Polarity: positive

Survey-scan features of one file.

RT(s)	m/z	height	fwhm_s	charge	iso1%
328	171.997	1.3e1	5	-	-
328	100.509	1.2e1	4	-	-
329	186.963	4.3e1	16	-	-
329	115.970	1.5e1	4	-	-
330	141.964	3.9e1	25	-	-
331	494.143	4.0e1	3	-	-
331	745.204	2.7e1	4	-	-
331	721.237	2.3e1	4	-	-
331	143.961	9.1e0	6	-	-
332	110.020	1.8e1	18	-	-
332	186.961	4.1e1	3	-	-
332	771.232	2.0e1	4	-	-
333	158.009	2.6e1	3	-	-
333	143.971	1.2e1	3	-	-
333	114.968	8.1e0	8	-	-
334	102.018	1.5e1	7	-	-
334	557.159	1.4e1	3	-	-
335	112.960	1.2e1	4	-	-
336	154.998	1.4e1	7	-	-
336	241.890	1.0e1	4	-	-
336	117.938	9.1e0	6	-	-
336	100.510	1.6e1	18	-	-
336	114.974	1.2e1	7	-	-
337	159.973	1.4e1	3	-	-
337	130.011	1.8e1	9	-	-
337	115.970	1.3e1	4	-	-
338	659.203	2.9e1	4	-	-
338	110.019	2.0e1	7	-	-
339	182.974	1.3e1	5	-	-
339	599.313	2.2e1	4	-	-
341	158.007	2.7e1	4	-	-
341	567.183	2.4e1	4	-	-
342	145.933	1.8e1	5	-	-
342	169.981	1.6e1	3	-	-
343	159.968	1.5e1	3	-	-
343	241.891	1.0e1	6	-	-
344	143.968	1.0e1	3	-	-
344	772.244	8.1e0	4	-	-
345	771.209	2.1e1	4	-	-
346	213.155	2.9e1	4	-	-
346	155.001	1.2e1	4	-	-
346	142.964	8.1e0	5	-	-
347	112.960	1.4e1	7	-	-
347	102.016	1.3e1	8	-	-
348	114.971	1.4e1	10	-	-
348	271.202	1.6e1	4	-	-
348	172.001	1.5e1	7	-	-
348	666.221	1.4e1	3	-	-
348	330.077	1.1e1	4	-	-
348	451.257	8.1e0	5	-	-
348	111.521	8.1e0	2	-	-
350	186.960	4.2e1	10	-	-
350	115.968	1.4e1	5	-	-
350	745.209	8.1e0	4	-	-
350	130.011	1.7e1	3	-	-
351	154.993	1.7e1	5	-	-
351	115.973	1.4e1	4	-	-
351	141.966	3.5e1	10	-	-
351	102.012	8.1e0	6	-	-
352	139.995	1.7e1	6	-	-
352	226.071	8.1e0	3	-	-
353	237.964	2.0e1	2	-	-
353	130.015	1.1e1	6	-	-
354	139.040	2.7e1	4	-	-
355	111.989	1.9e1	3	-	-
355	184.984	9.1e0	5	-	-
356	115.969	1.5e1	3	-	-
357	102.014	1.4e1	9	-	-
357	141.963	3.6e1	12	-	-
358	149.957	8.1e0	6	-	-
359	186.964	3.9e1	4	-	-
359	141.968	3.7e1	5	-	-
359	745.206	1.0e1	5	-	-
359	113.016	7.6e0	3	-	-
360	158.009	2.3e1	5	-	-
360	114.970	1.1e1	5	-	-
361	186.960	4.2e1	4	1	17
361	145.933	1.7e1	3	-	-
362	112.019	2.5e1	34	-	-
362	130.015	1.3e1	5	-	-
362	143.965	9.1e0	4	-	-
362	700.206	1.6e1	4	-	-
362	182.984	8.4e0	5	-	-
363	158.004	2.5e1	4	-	-
363	775.213	4.2e1	4	-	-
364	156.973	1.0e1	4	-	-
364	631.166	9.1e0	4	-	-
366	145.934	2.1e1	4	-	-
367	689.219	3.7e1	6	-	-
367	111.522	1.2e1	13	-	-
368	186.963	4.9e1	20	-	-
369	112.965	1.5e1	9	-	-
369	241.890	1.1e1	7	-	-
370	186.960	3.9e1	5	-	-
370	141.962	2.4e1	3	-	-
370	143.968	1.3e1	4	-	-
371	130.015	1.2e1	4	-	-
372	102.016	1.1e1	5	-	-
373	258.898	9.1e0	4	-	-
373	171.998	1.3e1	6	-	-
374	158.009	2.8e1	15	-	-
374	182.966	9.1e0	4	-	-
375	142.971	1.1e1	3	-	-
376	143.962	1.2e1	8	-	-
376	117.937	1.1e1	6	-	-
377	154.993	1.4e1	5	-	-
377	130.010	1.4e1	9	-	-
377	236.949	1.0e1	4	-	-
378	139.993	1.2e1	7	-	-
378	431.132	1.1e1	3	-	-
378	241.896	1.0e1	4	-	-
380	179.148	1.6e1	6	-	-
380	114.972	1.4e1	8	-	-
383	130.012	1.7e1	7	-	-
383	100.511	1.6e1	7	-	-
383	177.058	1.3e1	5	-	-
383	143.970	8.1e0	3	-	-
384	186.959	3.8e1	11	-	-
384	111.521	1.2e1	14	-	-
384	802.252	9.0e0	6	-	-
384	796.271	4.3e1	3	-	-
384	112.018	3.0e1	29	-	-
384	874.192	1.6e1	3	-	-
384	112.959	1.2e1	5	-	-
385	156.974	1.5e1	5	-	-
385	255.214	1.1e1	3	-	-
386	114.972	1.4e1	4	-	-
386	117.937	1.1e1	5	-	-
387	419.102	1.6e1	5	-	-
389	102.014	1.8e1	2	-	-
390	111.986	2.4e1	12	-	-
390	169.986	1.7e1	17	-	-
390	130.007	1.6e1	4	-	-
391	241.891	1.4e1	6	-	-
391	139.989	1.4e1	7	-	-
391	186.963	4.9e1	16	-	-
392	156.973	1.2e1	7	-	-
394	115.966	2.3e1	4	-	-
394	143.962	8.7e0	3	-	-
396	145.932	1.5e1	4	-	-
396	236.951	1.0e1	5	-	-
396	126.967	7.8e0	3	-	-
397	114.973	1.5e1	7	-	-
398	158.007	3.0e1	26	-	-
398	102.015	1.1e1	5	-	-
398	117.935	1.0e1	6	-	-
398	117.965	9.1e0	6	-	-
399	112.961	1.2e1	9	-	-
400	126.962	8.1e0	4	-	-
401	111.988	2.6e1	8	-	-
402	115.971	1.7e1	4	-	-
402	141.964	3.8e1	24	-	-
403	130.013	1.9e1	4	-	-
404	241.891	1.3e1	4	-	-
404	154.995	1.4e1	5	-	-
406	149.957	1.0e1	7	-	-
408	117.937	8.1e0	6	-	-
409	182.984	1.2e1	3	-	-
411	154.994	1.7e1	6	-	-
411	102.015	1.5e1	4	-	-
411	130.010	1.3e1	4	-	-
412	172.002	1.7e1	5	-	-
412	258.902	9.1e0	5	-	-
412	241.893	1.7e1	7	-	-
413	158.008	2.8e1	16	-	-
413	141.968	3.8e1	3	-	-
414	113.017	8.1e0	7	-	-
414	208.953	7.1e0	7	-	-
415	111.525	1.0e1	3	-	-
415	154.999	1.4e1	8	-	-
416	102.013	1.2e1	7	-	-
416	143.051	1.1e1	3	-	-
417	171.997	1.3e1	8	-	-
417	139.991	1.3e1	6	-	-
419	159.973	1.5e1	7	-	-
420	112.962	1.1e1	4	-	-
420	117.939	9.1e0	12	-	-
421	141.004	8.1e0	8	-	-
422	102.017	1.3e1	6	-	-
423	111.987	2.5e1	13	-	-
424	171.997	2.3e1	3	-	-
424	130.013	1.4e1	19	-	-
424	113.019	7.7e0	4	-	-
425	112.957	1.1e1	5	-	-
425	528.169	3.4e1	5	-	-
425	184.982	9.1e0	4	-	-
426	158.010	2.5e1	6	-	-
426	159.968	1.7e1	9	-	-
426	143.967	9.1e0	10	-	-
427	156.971	1.4e1	3	-	-
427	529.166	1.3e1	5	-	-
428	681.429	1.3e1	7	-	-
428	367.198	1.1e1	4	-	-
428	682.418	8.1e0	4	-	-
428	145.930	7.9e0	4	-	-
428	294.222	3.4e1	4	-	-
428	111.991	2.5e1	10	-	-
429	374.299	3.4e1	3	-	-
429	385.162	3.0e1	4	-	-
429	307.089	2.9e1	3	-	-
429	387.160	1.9e1	5	-	-
429	213.154	1.7e1	6	-	-
429	301.080	1.3e1	4	-	-
429	135.126	1.2e1	6	-	-
429	382.154	7.4e0	4	-	-
430	257.196	2.1e1	6	-	-
430	385.155	2.7e1	7	-	-
430	557.173	1.5e1	3	-	-
430	133.108	1.5e1	5	-	-
431	352.231	2.8e1	5	-	-
431	145.937	1.5e1	5	-	-
431	139.993	1.5e1	14	-	-
431	307.095	2.4e1	4	-	-
431	598.325	9.1e0	4	-	-
431	107.090	8.1e0	5	-	-
432	149.137	3.9e1	6	-	-
432	141.962	3.6e1	23	-	-
432	258.899	8.1e0	4	-	-
433	115.969	2.0e1	23	-	-
433	149.959	8.1e0	8	-	-
434	184.986	1.2e1	3	-	-
434	112.517	9.1e0	6	-	-
435	186.966	4.5e1	7	-	-
436	154.992	2.0e1	3	-	-
436	102.018	1.1e1	9	-	-
436	528.163	2.1e1	5	-	-
436	172.003	1.3e1	4	-	-
437	111.987	2.2e1	5	-	-
438	110.020	2.5e1	23	-	-
438	156.967	1.3e1	7	-	-
440	171.996	1.3e1	5	-	-
440	156.977	1.2e1	4	-	-
440	208.943	7.7e0	4	-	-
440	117.936	7.4e0	6	-	-
441	186.965	4.7e1	9	-	-
441	145.935	9.9e0	4	-	-
442	113.017	9.1e0	10	-	-
442	258.896	1.3e1	3	-	-
442	149.958	1.1e1	7	-	-
443	127.042	1.0e1	3	-	-
444	169.989	1.3e1	6	-	-
445	241.889	1.5e1	4	-	-
445	112.962	1.6e1	17	-	-
445	145.932	1.6e1	2	-	-
445	114.973	1.2e1	8	-	-
446	111.988	2.7e1	11	-	-
446	433.120	1.0e1	3	-	-
446	109.022	7.1e0	5	-	-
447	100.512	1.4e1	5	-	-
447	171.999	1.6e1	4	-	-
448	110.022	2.4e1	4	-	-
449	199.993	8.1e0	6	-	-
449	141.965	4.1e1	24	-	-
449	110.524	7.1e0	3	-	-
450	158.007	2.9e1	12	-	-
450	130.013	1.7e1	9	-	-
450	140.998	9.0e0	8	-	-
450	169.982	1.8e1	11	-	-
451	139.992	1.7e1	7	-	-
452	102.017	2.0e1	7	-	-
452	143.964	1.7e1	3	-	-
452	156.975	1.4e1	6	-	-
453	158.011	2.0e1	3	-	-
453	147.124	2.3e1	5	-	-
454	213.155	2.6e1	8	-	-
454	348.282	1.7e1	7	-	-
454	387.176	3.3e1	3	-	-
454	362.294	3.1e1	4	-	-
454	100.511	1.9e1	11	-	-
454	114.978	1.0e1	5	-	-
454	112.519	8.1e0	2	-	-
455	717.422	2.9e1	2	-	-
456	376.314	2.6e1	4	-	-
456	169.985	1.2e1	4	-	-
456	241.894	1.1e1	3	-	-
456	362.299	2.8e1	5	-	-
457	149.136	4.3e1	5	-	-
457	296.235	3.7e1	6	-	-
457	111.982	2.0e1	4	-	-
457	716.424	1.7e1	5	-	-
457	389.182	1.3e1	5	-	-
457	159.122	2.1e1	7	-	-
458	366.151	3.9e1	4	-	-
458	115.968	2.4e1	16	-	-
458	236.943	7.1e0	4	-	-
458	149.138	3.8e1	3	-	-
458	387.171	3.0e1	3	-	-
458	135.118	1.5e1	8	-	-
459	112.959	1.3e1	4	-	-
460	271.091	4.0e1	7	1	25
460	121.104	1.0e1	8	-	-
460	133.107	1.8e1	5	-	-
460	280.095	1.7e1	5	-	-
461	483.249	3.2e1	5	-	-
461	162.140	2.6e1	7	-	-
461	119.092	1.1e1	7	-	-
461	180.155	2.7e1	4	-	-
461	143.966	1.3e1	3	-	-
461	100.508	1.1e1	5	-	-
462	137.138	1.6e1	5	-	-
462	309.118	1.0e1	5	-	-
462	273.086	1.8e1	7	-	-
462	133.101	1.1e1	4	-	-
462	453.282	1.0e1	5	-	-
462	297.110	1.0e1	3	-	-
463	112.964	1.3e1	6	-	-
463	143.050	1.0e1	5	-	-
464	128.958	4.4e1	4	-	-
464	171.997	1.4e1	5	-	-
464	105.071	1.2e1	5	-	-
465	119.089	1.6e1	9	-	-
465	114.970	8.1e0	3	-	-
467	126.965	7.6e0	4	-	-
467	140.998	7.4e0	5	-	-
468	114.974	1.3e1	6	-	-
468	145.933	1.7e1	2	-	-
468	112.519	8.1e0	6	-	-
469	143.965	1.4e1	4	-	-
470	182.977	1.4e1	5	-	-
470	112.958	1.4e1	9	-	-
470	156.978	1.3e1	3	-	-
471	102.019	1.6e1	3	-	-
471	113.016	9.1e0	4	-	-
472	117.937	9.8e0	4	-	-
472	112.516	9.1e0	3	-	-
472	293.220	7.1e0	4	-	-
473	154.994	1.8e1	7	-	-
473	169.985	1.7e1	7	-	-
474	236.943	1.0e1	11	-	-
474	115.968	1.8e1	12	-	-
475	550.315	2.5e1	8	-	-
475	236.952	8.1e0	5	-	-
476	130.014	1.5e1	8	-	-
476	283.250	1.1e1	7	-	-
476	149.959	9.1e0	9	-	-
476	303.888	8.1e0	6	-	-
476	639.253	1.4e1	4	-	-
477	114.968	1.0e1	5	-	-
477	113.018	9.1e0	5	-	-
477	141.966	4.3e1	28	-	-
477	567.328	3.4e1	9	-	-
477	112.519	1.0e1	5	-	-
478	638.256	3.1e1	7	-	-
478	156.973	1.7e1	6	-	-
478	159.973	1.4e1	13	-	-
478	185.000	1.2e1	4	-	-
478	299.241	9.1e0	3	-	-
479	139.989	1.9e1	8	-	-
479	159.967	1.6e1	7	-	-
479	567.319	2.5e1	7	-	-
479	145.934	1.5e1	4	-	-
480	169.983	2.2e1	7	-	-
480	636.237	8.1e0	3	-	-
482	303.891	1.0e1	4	-	-
484	241.890	1.4e1	7	-	-
484	112.960	1.2e1	4	-	-
484	199.996	9.1e0	3	-	-
485	117.964	1.1e1	5	-	-
485	139.994	2.0e1	9	-	-
486	112.518	1.0e1	8	-	-
487	158.008	2.6e1	11	-	-
487	113.018	1.0e1	15	-	-
489	156.976	1.2e1	3	-	-
490	114.972	1.1e1	6	-	-
490	115.970	1.7e1	12	-	-
492	158.009	2.4e1	21	-	-
492	171.995	1.6e1	6	-	-
492	145.937	1.3e1	6	-	-
493	154.998	2.0e1	18	-	-
494	113.015	9.5e0	4	-	-
494	115.969	1.8e1	15	-	-
494	143.962	1.2e1	3	-	-
495	184.995	1.5e1	5	-	-
496	100.511	1.8e1	39	-	-
496	112.518	1.0e1	16	-	-
497	139.994	1.9e1	3	-	-
498	111.989	2.6e1	7	-	-
498	113.018	7.5e0	6	-	-
498	149.951	1.2e1	3	-	-
498	193.167	1.0e1	5	-	-
500	112.967	1.6e1	4	-	-
500	117.964	1.1e1	4	-	-
501	141.962	3.8e1	4	-	-
503	112.964	1.5e1	5	-	-
504	139.989	1.9e1	5	-	-
504	111.520	1.3e1	5	-	-
505	142.966	8.1e0	5	-	-
507	102.016	9.1e0	5	-	-
507	141.965	4.5e1	17	-	-
509	130.013	1.9e1	8	-	-
509	184.991	9.1e0	4	-	-
510	186.964	4.6e1	4	-	-
510	115.967	1.8e1	8	-	-
511	143.964	1.7e1	16	-	-
511	112.967	1.3e1	3	-	-
512	139.991	2.3e1	6	-	-
512	154.992	2.2e1	3	-	-
512	114.974	1.3e1	12	-	-
512	100.510	2.5e1	7	-	-
513	159.971	1.3e1	7	-	-
